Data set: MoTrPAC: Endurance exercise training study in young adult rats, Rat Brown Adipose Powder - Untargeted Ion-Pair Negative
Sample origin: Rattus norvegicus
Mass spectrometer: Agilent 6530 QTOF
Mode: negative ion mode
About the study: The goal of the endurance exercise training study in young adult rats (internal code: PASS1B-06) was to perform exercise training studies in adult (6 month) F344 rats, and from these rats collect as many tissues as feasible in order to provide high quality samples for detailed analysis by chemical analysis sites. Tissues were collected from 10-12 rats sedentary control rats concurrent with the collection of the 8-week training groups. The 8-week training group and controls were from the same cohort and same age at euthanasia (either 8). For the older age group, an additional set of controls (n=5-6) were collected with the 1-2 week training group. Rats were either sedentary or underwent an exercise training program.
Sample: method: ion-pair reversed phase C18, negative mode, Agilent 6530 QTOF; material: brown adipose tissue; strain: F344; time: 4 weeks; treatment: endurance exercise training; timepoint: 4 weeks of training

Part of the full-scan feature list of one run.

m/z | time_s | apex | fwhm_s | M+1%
483.020 | 555 | 2.6e3 | 6 | -
1151.192 | 555 | 2.6e3 | 5 | -
1045.671 | 555 | 2.5e3 | 5 | -
732.026 | 555 | 2.4e3 | 9 | -
1092.120 | 556 | 9.0e3 | 7 | 33
557.092 | 556 | 8.1e3 | 10 | -
881.085 | 556 | 8.0e3 | 9 | 21
311.977 | 556 | 6.8e3 | 9 | -
970.637 | 556 | 6.1e3 | 7 | 27
1076.658 | 556 | 5.0e3 | 7 | 24
1182.175 | 556 | 4.8e3 | 6 | 29
309.954 | 556 | 4.4e3 | 8 | -
1058.151 | 556 | 3.4e3 | 6 | 35
308.004 | 556 | 3.4e3 | 7 | -
971.138 | 556 | 2.9e3 | 5 | -
718.149 | 556 | 2.7e3 | 6 | -
1178.662 | 556 | 2.6e3 | 6 | -
158.925 | 556 | 2.5e3 | 6 | -
981.628 | 556 | 2.4e3 | 7 | 72
399.046 | 557 | 9.7e3 | 6 | -
670.049 | 557 | 5.8e3 | 9 | -
768.128 | 557 | 5.4e3 | 9 | 33
1114.108 | 557 | 4.0e3 | 9 | 39
198.918 | 557 | 3.2e3 | 8 | -
1192.662 | 557 | 2.9e3 | 6 | -
1087.144 | 557 | 2.5e3 | 6 | -
676.064 | 558 | 1.0e4 | 10 | 21
163.937 | 558 | 5.6e3 | 11 | -
295.006 | 558 | 5.3e3 | 8 | -
1120.117 | 558 | 5.3e3 | 5 | 28
181.948 | 558 | 4.1e3 | 10 | -
909.082 | 558 | 3.7e3 | 6 | 32
903.070 | 558 | 3.3e3 | 9 | 26
506.041 | 558 | 2.9e3 | 10 | -
1150.211 | 558 | 2.4e3 | 7 | -
459.014 | 558 | 2.3e3 | 9 | -
1057.192 | 559 | 1.0e4 | 5 | -
528.024 | 559 | 5.1e3 | 5 | -
761.041 | 559 | 2.6e3 | 4 | -
635.123 | 560 | 5.8e3 | 5 | 22
1079.172 | 560 | 5.7e3 | 5 | -
322.046 | 560 | 3.5e3 | 6 | -
130.945 | 560 | 2.4e3 | 5 | -
931.134 | 560 | 2.3e3 | 5 | -
815.106 | 561 | 1.1e4 | 4 | 24
698.118 | 561 | 1.0e4 | 5 | 29
837.088 | 561 | 9.7e3 | 4 | 25
626.053 | 561 | 5.8e3 | 6 | 31
1048.122 | 561 | 5.0e3 | 5 | 35
1009.102 | 561 | 4.4e3 | 4 | -
1026.141 | 561 | 4.4e3 | 4 | -
859.069 | 561 | 2.8e3 | 4 | -
987.119 | 561 | 2.4e3 | 5 | -
643.118 | 562 | 8.7e3 | 5 | 23
820.048 | 562 | 5.1e3 | 5 | -
672.008 | 562 | 4.9e3 | 7 | 28
622.070 | 562 | 4.6e3 | 6 | 30
689.048 | 562 | 3.8e3 | 4 | -
1179.194 | 562 | 3.6e3 | 4 | 49
1192.107 | 562 | 2.7e3 | 4 | 58
1031.084 | 562 | 2.5e3 | 7 | 31
1131.103 | 563 | 9.7e3 | 5 | 35
861.075 | 563 | 6.5e3 | 9 | 30
1170.125 | 563 | 5.3e3 | 4 | 35
1153.086 | 563 | 4.4e3 | 5 | 58
1028.148 | 563 | 2.3e3 | 6 | 41
133.015 | 564 | 5.1e3 | 6 | -
817.110 | 564 | 3.3e3 | 7 | 30
289.017 | 564 | 2.4e3 | 4 | -
704.042 | 565 | 3.4e3 | 7 | 37
839.288 | 565 | 2.5e3 | 7 | 40
650.033 | 565 | 2.4e3 | 6 | -
691.052 | 566 | 1.2e4 | 8 | 24
707.017 | 566 | 7.7e3 | 8 | 31
706.001 | 566 | 5.1e3 | 6 | -
726.031 | 566 | 3.4e3 | 7 | 26
791.993 | 566 | 3.3e3 | 6 | -
1010.077 | 566 | 2.5e3 | 5 | 52
1142.116 | 567 | 6.2e3 | 5 | 34
798.013 | 567 | 5.6e3 | 8 | 36
710.060 | 567 | 3.9e3 | 8 | 34
953.136 | 567 | 3.3e3 | 8 | 52
975.118 | 567 | 2.6e3 | 8 | 46
924.265 | 567 | 2.3e3 | 7 | 34
1164.101 | 568 | 4.6e3 | 5 | -
614.128 | 568 | 4.4e3 | 5 | 29
993.115 | 568 | 3.4e3 | 4 | 35
371.071 | 569 | 5.6e3 | 5 | -
524.113 | 569 | 5.2e3 | 6 | 32
803.103 | 569 | 4.3e3 | 4 | 33
825.085 | 569 | 3.4e3 | 4 | 42
408.014 | 569 | 2.4e3 | 4 | -
259.019 | 570 | 1.2e4 | 6 | 11
273.966 | 570 | 4.1e3 | 5 | -
196.023 | 570 | 3.7e3 | 5 | -
281.001 | 570 | 3.3e3 | 6 | -
663.089 | 570 | 2.8e3 | 5 | -
343.996 | 570 | 2.5e3 | 5 | -
782.145 | 570 | 2.4e3 | 9 | 40
633.127 | 571 | 4.5e3 | 13 | 31
354.045 | 571 | 4.2e3 | 8 | -
698.123 | 572 | 6.9e3 | 6 | 26
272.089 | 572 | 3.5e3 | 6 | -
161.914 | 572 | 2.8e3 | 13 | -
141.017 | 572 | 2.7e3 | 23 | -
219.978 | 572 | 2.6e3 | 13 | -
673.053 | 573 | 6.4e3 | 6 | 29
610.058 | 573 | 3.3e3 | 6 | 33
695.035 | 573 | 2.7e3 | 6 | 38
431.034 | 573 | 2.3e3 | 16 | -
514.325 | 574 | 2.5e3 | 6 | 31
489.074 | 575 | 2.5e3 | 6 | -
640.068 | 576 | 8.5e3 | 6 | 19
703.063 | 576 | 8.5e3 | 6 | 26
725.046 | 576 | 4.6e3 | 6 | -
217.004 | 576 | 4.2e3 | 21 | 13
810.023 | 576 | 2.6e3 | 5 | -
404.149 | 577 | 3.2e3 | 7 | -
225.926 | 577 | 3.1e3 | 8 | -
749.190 | 578 | 6.1e3 | 6 | 34
750.003 | 579 | 6.7e3 | 7 | -
1177.156 | 579 | 4.3e3 | 5 | 43
576.074 | 579 | 2.7e3 | 8 | 21
682.128 | 580 | 1.1e4 | 11 | 30
1183.082 | 580 | 4.5e3 | 5 | 56
791.082 | 580 | 4.5e3 | 7 | 29
834.980 | 580 | 4.3e3 | 6 | -
382.101 | 580 | 4.1e3 | 6 | 28
1155.085 | 580 | 3.2e3 | 4 | 43
662.050 | 580 | 2.7e3 | 6 | 34
743.986 | 580 | 2.6e3 | 6 | -
905.128 | 580 | 2.6e3 | 7 | 53
1177.065 | 580 | 2.6e3 | 5 | 52
813.065 | 580 | 2.3e3 | 7 | -
788.068 | 581 | 1.2e4 | 5 | 20
687.051 | 581 | 4.2e3 | 6 | 29
659.006 | 581 | 4.2e3 | 7 | 30
1170.215 | 581 | 2.5e3 | 6 | 58
1001.089 | 582 | 7.2e3 | 5 | 33
810.050 | 582 | 6.1e3 | 5 | 37
1023.070 | 582 | 4.9e3 | 5 | 37
207.015 | 582 | 4.0e3 | 7 | -
160.044 | 584 | 6.2e3 | 5 | -
245.023 | 584 | 5.0e3 | 5 | 21
678.097 | 584 | 4.6e3 | 6 | 27
115.005 | 584 | 4.4e3 | 5 | -
124.985 | 584 | 4.4e3 | 20 | -
242.049 | 584 | 3.0e3 | 6 | -
526.996 | 584 | 3.0e3 | 6 | -
962.068 | 584 | 2.4e3 | 4 | -
504.078 | 585 | 2.4e3 | 8 | 34
273.003 | 585 | 2.3e3 | 5 | -
369.276 | 586 | 4.0e3 | 9 | 38
184.987 | 586 | 3.1e3 | 5 | -
193.172 | 586 | 2.5e3 | 12 | -
442.066 | 587 | 9.9e3 | 4 | -
849.027 | 587 | 4.9e3 | 4 | -
928.061 | 587 | 4.3e3 | 4 | -
379.071 | 587 | 4.2e3 | 4 | -
137.038 | 587 | 3.8e3 | 5 | -
543.082 | 587 | 3.0e3 | 4 | -
59.015 | 588 | 7.0e3 | 10 | -
457.015 | 588 | 5.4e3 | 5 | -
195.993 | 588 | 3.7e3 | 5 | -
554.091 | 588 | 3.3e3 | 3 | -
953.103 | 588 | 3.0e3 | 5 | -
1100.163 | 588 | 2.8e3 | 4 | 45
939.066 | 588 | 2.7e3 | 4 | -
124.008 | 588 | 2.6e3 | 5 | -
1057.952 | 589 | 6.0e3 | 3 | -
697.147 | 589 | 4.1e3 | 14 | -
216.911 | 589 | 2.9e3 | 5 | -
477.039 | 589 | 2.7e3 | 5 | -
670.049 | 590 | 3.8e3 | 5 | 29
709.112 | 590 | 2.8e3 | 6 | -
696.144 | 592 | 1.2e4 | 13 | -
904.016 | 592 | 7.0e3 | 5 | 34
760.070 | 592 | 3.8e3 | 6 | 28
800.035 | 592 | 2.9e3 | 4 | 29
1011.181 | 592 | 2.5e3 | 6 | 52
806.049 | 593 | 7.8e3 | 5 | -
540.053 | 593 | 5.7e3 | 6 | 25
765.057 | 593 | 4.7e3 | 10 | -
768.102 | 593 | 2.3e3 | 6 | 44
1004.112 | 594 | 1.0e4 | 5 | -
662.102 | 594 | 9.8e3 | 7 | 26
771.077 | 594 | 8.1e3 | 6 | -
1026.094 | 594 | 5.8e3 | 5 | -
725.097 | 594 | 4.8e3 | 7 | 29
1189.113 | 594 | 3.2e3 | 5 | 48
749.093 | 594 | 2.6e3 | 6 | 30
1135.110 | 595 | 1.1e4 | 6 | 42
338.989 | 595 | 1.1e4 | 7 | 11
545.974 | 595 | 4.0e3 | 6 | -
1129.095 | 595 | 3.9e3 | 4 | 42
1169.097 | 595 | 3.6e3 | 7 | 46
523.990 | 596 | 9.8e3 | 6 | 20
787.999 | 596 | 5.2e3 | 6 | 24
1089.129 | 596 | 4.4e3 | 6 | 48
973.001 | 596 | 3.3e3 | 5 | 32
1193.051 | 596 | 3.1e3 | 5 | 42
1157.089 | 596 | 2.7e3 | 6 | -
532.982 | 597 | 1.2e4 | 8 | 17
1021.090 | 597 | 9.7e3 | 5 | 41
657.058 | 597 | 6.7e3 | 7 | 21
594.062 | 597 | 6.3e3 | 6 | 19
530.008 | 597 | 5.1e3 | 7 | 21
918.999 | 597 | 4.5e3 | 7 | 31
441.041 | 597 | 4.0e3 | 6 | -
1043.073 | 597 | 3.3e3 | 7 | 32
905.964 | 597 | 3.3e3 | 4 | 27
969.100 | 597 | 3.1e3 | 5 | 41
525.947 | 597 | 2.6e3 | 7 | -
773.084 | 597 | 2.6e3 | 10 | 45
868.069 | 597 | 2.4e3 | 6 | -
526.966 | 598 | 4.3e3 | 7 | -
891.006 | 598 | 3.5e3 | 5 | 27
780.035 | 599 | 6.2e3 | 4 | 22
617.959 | 599 | 4.7e3 | 7 | -
553.902 | 599 | 2.9e3 | 7 | -
978.931 | 599 | 2.4e3 | 5 | 56
551.902 | 599 | 2.2e3 | 7 | -
353.005 | 600 | 6.6e3 | 6 | -
376.119 | 600 | 5.0e3 | 6 | 31
673.969 | 600 | 2.4e3 | 8 | -
640.031 | 601 | 6.1e3 | 6 | 22
609.129 | 601 | 4.3e3 | 12 | 29
298.070 | 602 | 5.0e3 | 7 | 18
405.029 | 602 | 4.9e3 | 5 | -
405.073 | 602 | 4.4e3 | 5 | -
275.997 | 602 | 4.3e3 | 5 | -
213.002 | 602 | 3.0e3 | 5 | -
297.979 | 602 | 2.9e3 | 7 | -
662.014 | 602 | 2.8e3 | 6 | 38
805.145 | 603 | 1.0e4 | 7 | 59
827.125 | 603 | 2.3e3 | 7 | -
1089.186 | 604 | 9.5e3 | 7 | 48
1111.169 | 604 | 6.5e3 | 7 | 48
1133.150 | 604 | 3.2e3 | 7 | 51
790.038 | 604 | 2.7e3 | 6 | 41
910.102 | 604 | 2.3e3 | 5 | -
791.097 | 605 | 3.6e3 | 7 | -
389.080 | 605 | 3.4e3 | 6 | -
246.017 | 605 | 2.7e3 | 4 | -
700.106 | 605 | 2.5e3 | 4 | -
763.100 | 605 | 2.4e3 | 5 | -
604.105 | 605 | 2.3e3 | 6 | -
706.122 | 606 | 8.8e3 | 7 | 27
457.601 | 606 | 2.9e3 | 5 | 47
720.143 | 606 | 2.6e3 | 9 | 29
938.194 | 607 | 7.1e3 | 6 | 43
515.088 | 607 | 2.6e3 | 6 | -
493.107 | 608 | 1.2e4 | 6 | 30
605.135 | 608 | 4.3e3 | 6 | 24
803.839 | 608 | 3.3e3 | 13 | 41
612.147 | 608 | 3.1e3 | 24 | 56
960.175 | 608 | 2.7e3 | 7 | 35
326.194 | 610 | 4.0e3 | 34 | -
871.230 | 610 | 2.6e3 | 6 | 44
633.126 | 610 | 2.5e3 | 27 | -
141.017 | 611 | 3.5e3 | 24 | -
644.146 | 612 | 4.4e3 | 7 | 33
964.229 | 613 | 4.5e3 | 6 | 49
540.074 | 613 | 3.0e3 | 6 | -
143.992 | 613 | 2.7e3 | 14 | -
484.077 | 613 | 2.5e3 | 6 | -
338.990 | 613 | 2.4e3 | 9 | -
124.984 | 614 | 5.5e3 | 24 | -
467.182 | 615 | 3.3e3 | 6 | -
656.832 | 615 | 2.3e3 | 14 | -
772.158 | 616 | 3.3e3 | 5 | 39
571.854 | 616 | 3.1e3 | 17 | -
726.172 | 617 | 2.7e3 | 5 | 37
422.088 | 618 | 5.3e3 | 6 | 21
225.927 | 620 | 4.3e3 | 15 | -
486.876 | 620 | 3.0e3 | 17 | -
231.944 | 621 | 2.3e3 | 20 | -
280.159 | 623 | 3.4e3 | 44 | -
345.135 | 624 | 6.6e3 | 6 | 30
1051.947 | 624 | 5.9e3 | 7 | -
996.007 | 624 | 3.7e3 | 3 | -
289.068 | 624 | 3.0e3 | 5 | -
1062.017 | 624 | 2.7e3 | 3 | -
966.002 | 624 | 2.3e3 | 5 | -
481.978 | 625 | 2.3e3 | 20 | -
410.043 | 626 | 1.2e4 | 6 | 17
651.140 | 626 | 1.1e4 | 5 | 33
521.983 | 626 | 9.3e3 | 41 | -
495.020 | 626 | 6.4e3 | 6 | 14
673.121 | 626 | 5.5e3 | 5 | 27
404.018 | 626 | 5.3e3 | 6 | -
347.049 | 626 | 4.9e3 | 6 | -
146.046 | 626 | 4.6e3 | 5 | -
517.003 | 626 | 4.6e3 | 8 | -
128.035 | 626 | 4.5e3 | 4 | -
96.010 | 626 | 4.2e3 | 5 | -
432.026 | 626 | 3.7e3 | 6 | -
601.979 | 626 | 3.6e3 | 8 | -
977.212 | 626 | 2.7e3 | 4 | 30
650.147 | 626 | 2.6e3 | 6 | -
686.957 | 626 | 2.5e3 | 7 | -
955.227 | 626 | 2.4e3 | 4 | -
832.061 | 627 | 8.1e3 | 7 | 28
854.042 | 627 | 3.5e3 | 8 | 29
226.036 | 627 | 3.3e3 | 5 | -
971.200 | 627 | 2.7e3 | 6 | 52
695.104 | 627 | 2.5e3 | 6 | 41
493.106 | 631 | 3.3e3 | 6 | -
161.914 | 631 | 2.5e3 | 33 | -
172.992 | 632 | 3.9e3 | 5 | -
462.067 | 632 | 2.6e3 | 6 | -
571.854 | 633 | 4.1e3 | 8 | -
509.140 | 633 | 4.1e3 | 6 | 26
883.212 | 633 | 3.3e3 | 4 | 47
798.235 | 634 | 7.0e3 | 4 | 41
600.067 | 634 | 6.6e3 | 6 | -
486.876 | 634 | 5.0e3 | 8 | -
512.115 | 634 | 4.6e3 | 6 | 18
896.092 | 634 | 4.1e3 | 6 | -
685.045 | 634 | 4.1e3 | 6 | 32
874.111 | 634 | 3.9e3 | 5 | 43
1081.380 | 634 | 3.5e3 | 4 | 57
795.260 | 634 | 3.2e3 | 4 | -
594.051 | 634 | 2.8e3 | 5 | 25
443.066 | 634 | 2.6e3 | 6 | -
509.071 | 634 | 2.3e3 | 5 | -
401.899 | 635 | 4.1e3 | 8 | -
316.921 | 635 | 3.7e3 | 10 | -
130.945 | 635 | 3.1e3 | 10 | -
543.965 | 635 | 2.8e3 | 9 | -
628.935 | 635 | 2.3e3 | 13 | -
634.930 | 636 | 7.6e3 | 8 | 16
719.908 | 636 | 6.8e3 | 9 | 15
804.884 | 636 | 6.1e3 | 8 | 17
225.926 | 636 | 3.9e3 | 8 | -
231.944 | 636 | 3.3e3 | 9 | -
656.832 | 636 | 3.2e3 | 8 | -
697.925 | 636 | 3.2e3 | 8 | -
465.107 | 636 | 3.2e3 | 5 | -
889.863 | 636 | 3.0e3 | 8 | 20
549.952 | 636 | 2.7e3 | 11 | -
589.921 | 636 | 2.3e3 | 10 | -
504.943 | 637 | 3.9e3 | 13 | -
550.084 | 637 | 2.7e3 | 4 | -
1034.965 | 637 | 2.5e3 | 11 | -
1056.948 | 637 | 2.5e3 | 9 | -
792.946 | 638 | 9.6e3 | 5 | 23
1151.967 | 638 | 6.8e3 | 6 | 35
347.150 | 638 | 6.6e3 | 5 | 23
877.923 | 638 | 6.3e3 | 6 | -
1173.950 | 638 | 4.1e3 | 6 | -
962.902 | 638 | 2.8e3 | 5 | -
720.963 | 638 | 2.8e3 | 5 | -
1195.931 | 638 | 2.6e3 | 6 | -
1108.004 | 639 | 1.2e4 | 6 | 34
1129.985 | 639 | 1.1e4 | 5 | 30
1086.021 | 639 | 1.1e4 | 6 | 34
782.134 | 639 | 5.1e3 | 6 | -
679.968 | 639 | 3.8e3 | 5 | -
701.950 | 639 | 3.5e3 | 6 | -
786.930 | 639 | 2.9e3 | 7 | -
698.984 | 639 | 2.3e3 | 6 | -
616.977 | 639 | 2.3e3 | 6 | -
1084.980 | 639 | 2.3e3 | 5 | -
793.100 | 641 | 7.4e3 | 5 | 30
878.080 | 641 | 3.2e3 | 5 | -
528.973 | 641 | 3.0e3 | 13 | -
678.952 | 641 | 2.7e3 | 5 | -
1193.134 | 641 | 2.3e3 | 6 | -
832.100 | 642 | 4.5e3 | 7 | 28
828.113 | 643 | 3.3e3 | 8 | -
885.092 | 644 | 4.2e3 | 8 | 32
904.105 | 644 | 2.9e3 | 7 | -
884.074 | 644 | 2.7e3 | 5 | -
882.118 | 644 | 2.2e3 | 7 | 48
593.021 | 645 | 3.3e3 | 7 | -
909.662 | 645 | 2.7e3 | 7 | 72
1035.173 | 646 | 7.5e3 | 9 | 49
976.087 | 646 | 5.7e3 | 10 | 53
506.090 | 646 | 3.4e3 | 4 | -
621.037 | 647 | 6.8e3 | 8 | 26
1061.064 | 647 | 2.9e3 | 10 | 32
638.031 | 649 | 5.2e3 | 6 | 23
934.187 | 649 | 3.1e3 | 6 | 27
782.134 | 650 | 6.8e3 | 7 | 32
417.120 | 651 | 3.5e3 | 5 | -
432.127 | 651 | 3.3e3 | 5 | -
162.983 | 651 | 2.4e3 | 5 | -
146.966 | 652 | 9.3e3 | 9 | -
755.075 | 652 | 4.2e3 | 6 | 26
634.930 | 653 | 6.0e3 | 8 | 13
719.907 | 653 | 4.6e3 | 6 | 15
776.110 | 653 | 4.4e3 | 6 | 27
804.885 | 653 | 2.7e3 | 7 | 20
766.067 | 654 | 8.4e3 | 5 | 27
613.950 | 654 | 2.6e3 | 24 | 40
590.955 | 655 | 3.7e3 | 15 | -
713.891 | 655 | 2.4e3 | 8 | -
624.904 | 656 | 5.7e3 | 15 | -
628.914 | 656 | 5.3e3 | 12 | 19
